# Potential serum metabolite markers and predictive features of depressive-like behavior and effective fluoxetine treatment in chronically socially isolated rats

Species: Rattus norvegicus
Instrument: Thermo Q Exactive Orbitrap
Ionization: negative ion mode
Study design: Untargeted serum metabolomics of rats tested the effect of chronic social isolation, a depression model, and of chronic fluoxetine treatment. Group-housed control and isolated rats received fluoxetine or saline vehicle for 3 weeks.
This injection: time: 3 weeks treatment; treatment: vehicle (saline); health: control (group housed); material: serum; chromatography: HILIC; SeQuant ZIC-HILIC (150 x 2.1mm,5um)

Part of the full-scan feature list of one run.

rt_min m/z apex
14.46 294.1129 6.4e4
14.46 146.9842 5.6e4
14.46 221.0127 5.2e4
14.46 248.9605 2.3e4
14.46 220.0078 2.1e4
14.46 324.9239 1.5e4
14.46 269.0254 1.4e4
14.46 306.9991 1.3e4
14.46 150.9926 1.0e4
14.46 405.0000 8.6e3
14.52 89.0158 5.7e4
14.52 243.1714 2.6e4
14.52 94.9257 1.3e4
14.52 711.2202 1.3e4
14.52 218.9637 1.2e4
14.57 89.0126 1.9e4
14.63 90.9340 1.4e4
14.68 146.9397 2.0e5
14.68 224.0780 1.8e5
14.68 235.9264 1.3e5
14.68 268.1036 1.1e5
14.68 214.0494 9.9e4
14.68 216.0460 3.4e4
14.68 352.8535 3.1e4
14.68 469.7804 2.7e4
14.68 207.9318 2.2e4
14.68 221.9739 1.9e4
14.68 241.0682 1.4e4
14.68 88.0412 1.3e4
14.68 249.9420 1.1e4
14.74 197.1050 5.4e4
14.74 160.8979 3.3e4
14.74 148.9810 2.1e4
14.74 146.9624 1.4e4
14.74 715.3389 1.3e4
14.74 125.0369 8.7e3
14.74 176.8441 8.0e3
14.79 338.9795 1.5e4
14.79 98.9078 1.1e4
14.79 116.0446 8.1e3
14.79 173.9977 8.0e3
14.85 136.8643 1.2e5
14.85 258.1457 7.3e4
14.85 253.1195 1.2e4
14.85 72.0173 9.0e3
14.85 123.0101 8.9e3
14.90 201.1364 4.3e5
14.90 269.1229 2.2e4
14.90 180.9005 1.6e4
14.90 197.9638 1.3e4
14.96 129.0570 3.8e5
14.96 83.0255 8.3e4
14.96 80.9752 2.4e4
14.96 197.0228 1.8e4
14.96 240.9111 1.1e4
14.96 304.9087 9.7e3
15.01 126.9371 3.1e5
15.01 112.9386 7.1e4
15.01 135.9721 2.8e4
15.01 233.1548 1.2e4
15.01 175.9695 9.8e3
15.01 227.0664 8.5e3
15.06 86.0002 1.8e5
15.06 164.8370 4.3e4
15.06 129.0205 3.7e4
15.06 226.9664 3.7e4
15.06 187.8617 2.9e4
15.06 270.9921 2.9e4
15.06 170.8341 2.4e4
15.06 92.9286 2.1e4
15.06 168.8371 1.5e4
15.06 379.9962 1.5e4
15.06 234.9548 1.2e4
15.06 108.0468 9.8e3
15.06 169.0879 8.3e3
15.12 61.9882 5.8e5
15.12 146.9671 3.5e5
15.12 195.0893 9.7e4
15.12 89.0477 8.4e4
15.12 203.0054 6.3e4
15.12 89.0155 5.7e4
15.12 89.0337 5.4e4
15.12 157.0002 4.9e4
15.12 245.1255 3.0e4
15.12 172.9949 2.8e4
15.12 89.0370 2.5e4
15.12 189.8588 2.2e4
15.12 132.9824 2.2e4
15.12 172.8686 1.8e4
15.12 112.9911 1.6e4
15.12 294.9531 1.3e4
15.12 129.0056 1.1e4
15.12 257.1257 1.0e4
15.12 383.0059 8.9e3
15.12 272.9589 8.8e3
15.17 274.1408 1.6e5
15.17 159.9802 1.3e5
15.17 162.8950 2.9e4
15.17 214.8976 2.4e4
15.17 128.8793 2.4e4
